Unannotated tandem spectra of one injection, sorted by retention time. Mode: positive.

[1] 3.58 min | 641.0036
249.1051	45
255.0797	44
292.8969	46
294.9383	43
320.1335	51
321.2086	44
361.8657	47
413.8538	47
451.8141	45
481.9455	44
482.7838	48
493.8445	47
602.0233	100
603.0159	67

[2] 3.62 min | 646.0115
127.0581	12
163.9973	11
184.0769	11
245.0803	10
430.7937	12
464.1418	13
474.8755	11
475.0940	11
480.7894	12
488.8561	12
490.8844	11
529.8074	11
538.1169	12
644.0085	100

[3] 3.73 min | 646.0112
162.0788	9
276.1269	9
303.1226	9
329.8844	10
374.9350	9
474.4685	10
477.7998	10
481.1296	9
498.4891	10
512.5316	10
528.8608	10
563.0938	9
644.0075	100
646.0117	16

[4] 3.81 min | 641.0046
241.0453	66
270.0987	66
327.2792	67
337.9995	77
408.3733	75
422.1730	67
432.1606	69
444.4373	73
456.8118	72
474.2929	68
492.8332	65
511.0432	77
527.7917	69
602.0280	100

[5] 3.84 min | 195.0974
83.9399	17
93.0439	16
98.9841	14
116.9298	19
128.9882	16
134.9848	16
138.0647	28
138.9519	33
144.0565	14
151.0440	14
152.9528	16
156.9609	45
174.9718	100
192.9860	15

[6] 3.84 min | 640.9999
138.0576	38
201.0880	52
318.9963	41
399.8367	37
421.3320	36
429.2027	41
430.8501	46
456.8051	37
458.8212	39
478.0188	44
491.4044	38
520.2833	53
602.0177	100
604.0298	38

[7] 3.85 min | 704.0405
186.0755	7
209.0871	7
376.8577	7
446.8586	7
493.8531	8
495.2987	6
500.8887	8
550.9661	7
559.2700	7
623.0232	7
644.0071	100
644.1021	11
645.0102	29
679.8883	7

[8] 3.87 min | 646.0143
261.0994	12
338.2079	11
340.3570	12
366.1361	12
381.8740	10
398.8953	10
421.2954	11
430.3773	10
435.8589	12
464.4591	10
506.8010	10
582.7537	12
622.0112	12
644.0099	100

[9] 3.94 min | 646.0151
162.0760	10
313.1967	10
350.8805	9
392.3674	9
399.7692	10
400.4213	9
401.9103	13
414.7924	10
459.4005	12
481.9454	13
524.7820	11
540.7858	11
582.7776	10
644.0089	100

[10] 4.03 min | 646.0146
129.1009	8
136.0795	9
157.1163	11
358.3649	9
366.9847	10
381.4351	9
400.1587	11
412.8392	9
458.2764	10
472.9901	11
487.2929	10
536.2557	8
567.7451	10
644.0078	100

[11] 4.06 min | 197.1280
96.9947	12
116.9310	13
122.9544	11
128.9496	10
138.9526	53
140.9007	11
154.9427	10
156.9625	100
157.9643	11
157.9896	12
174.9740	96
175.9701	14
176.9835	14
195.0828	10

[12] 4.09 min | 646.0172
276.1534	11
330.8673	13
416.7908	11
432.9545	13
442.8798	11
446.8251	11
454.8191	12
459.8353	11
508.0817	15
509.8127	12
543.0719	14
546.7610	11
571.2509	13
644.0103	100

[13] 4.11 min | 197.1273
100.9898	10
106.9895	10
124.9950	9
130.9984	9
132.9659	11
138.9537	18
140.9555	12
156.9616	46
162.9731	10
169.0752	10
174.9730	100
175.9719	9
176.9789	27
192.9793	16

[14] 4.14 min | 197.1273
71.9732	13
100.0769	16
120.9568	15
132.9280	12
138.0684	19
140.9597	23
154.0985	11
154.9634	11
156.9653	47
158.9680	17
173.9657	11
174.9727	100
176.9816	29
192.9826	20

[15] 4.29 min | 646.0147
353.0379	12
355.1775	12
396.2004	12
404.3573	12
409.4900	18
436.4861	14
446.8759	13
450.8684	13
485.7894	13
521.7721	12
531.2321	12
539.2803	12
591.7913	12
644.0117	100

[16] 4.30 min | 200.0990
105.0349	13
107.0472	12
116.0052	12
120.9404	11
120.9562	11
122.9471	14
134.9381	12
140.9567	20
150.9750	17
156.9629	73
159.0199	14
174.9743	100
176.9813	27
192.9892	15

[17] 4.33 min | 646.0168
102.0594	11
138.0555	10
200.1985	11
211.0697	10
212.1367	10
311.9389	10
416.8396	11
432.4421	11
446.8539	11
502.3362	10
538.8096	11
622.0043	11
644.0082	100
646.0189	15

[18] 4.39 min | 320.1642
108.0800	26
145.0149	18
170.0744	13
185.0902	16
186.1000	19
195.0831	14
198.0682	22
199.0984	19
213.0912	100
214.1236	24
232.9316	21
245.8748	12
267.9138	15
299.1318	12

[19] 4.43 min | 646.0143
120.0806	8
158.9787	9
268.0023	9
471.0198	9
477.4265	9
501.1293	9
513.3019	9
522.8487	8
531.9423	8
537.5597	9
604.2502	10
644.0082	100
644.1288	9
646.0132	13

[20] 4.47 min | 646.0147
94.9791	12
323.1891	12
348.8892	13
381.3849	14
431.2895	17
445.3139	12
463.8127	15
491.2506	14
499.9197	16
509.8983	12
514.5232	14
518.8157	15
643.9034	13
644.0114	100

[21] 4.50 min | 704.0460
83.0210	13
84.0803	12
345.9547	12
413.8217	12
431.7768	12
462.2456	12
495.9100	15
497.3054	12
515.8679	13
562.7643	12
589.6896	12
644.0111	100
645.0098	22
646.0186	20

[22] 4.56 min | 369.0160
104.0107	51
118.9896	56
149.0087	63
187.0151	56
247.9319	70
269.9521	90
276.9801	62
288.9674	55
297.9902	100
305.8425	56
323.2071	68
331.9515	53
332.9427	50
355.9502	71

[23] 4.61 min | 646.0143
129.1010	18
379.8065	22
396.8495	15
400.8433	16
414.2747	17
436.3033	19
442.0856	19
462.7388	17
476.1244	15
485.8112	15
524.7687	18
558.7488	17
570.6812	15
644.0106	100

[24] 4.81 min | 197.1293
84.9594	13
106.9937	12
125.9361	12
136.0726	10
138.9520	30
140.9646	10
156.9628	87
172.9666	12
174.9719	100
176.9801	10
180.1019	10
184.9683	10
192.9855	30
193.9505	12

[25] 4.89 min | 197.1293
78.9832	10
116.9299	8
122.9467	8
130.0129	10
132.9670	8
138.9509	14
145.9500	9
156.9619	46
157.9624	14
174.9727	100
175.9708	13
176.9786	12
179.9658	8
187.0232	8

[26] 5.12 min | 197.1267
74.9342	12
107.0481	12
120.9513	10
138.9511	54
141.0746	11
152.9533	12
154.0740	11
156.9616	42
163.9619	13
170.9640	16
174.9721	100
176.9745	20
192.9814	26
197.1277	14

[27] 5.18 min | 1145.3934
116.0887	26
169.0947	30
169.1292	29
183.1477	65
211.1439	50
217.1288	24
226.1193	100
268.1672	32
269.1682	28
324.2312	28
340.1603	28
356.1904	24
453.2421	27
473.2413	29

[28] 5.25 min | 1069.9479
110.0710	19
183.1474	31
198.1251	24
212.1406	18
226.1180	100
226.1536	20
260.1093	16
323.1717	18
339.2091	22
367.2403	17
436.2564	18
452.2921	17
598.2964	24
640.8702	24

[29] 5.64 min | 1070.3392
169.1340	34
183.1487	63
198.1253	39
211.1436	53
226.1183	100
226.1492	22
227.1186	20
280.1679	20
323.1707	39
354.1799	23
436.2469	45
444.2387	19
598.3193	20
666.3549	20

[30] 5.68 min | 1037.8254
86.0978	28
136.0743	32
169.1315	33
183.1504	75
211.1415	54
226.1181	100
243.1436	23
282.1797	26
322.1729	22
410.2343	45
436.2501	38
480.3099	26
564.2830	22
917.4435	26

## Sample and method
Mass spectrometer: maXis
Run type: blank
Method: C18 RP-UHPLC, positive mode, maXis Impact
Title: Breast Milk metabolomics - Solvent Screen
MassIVE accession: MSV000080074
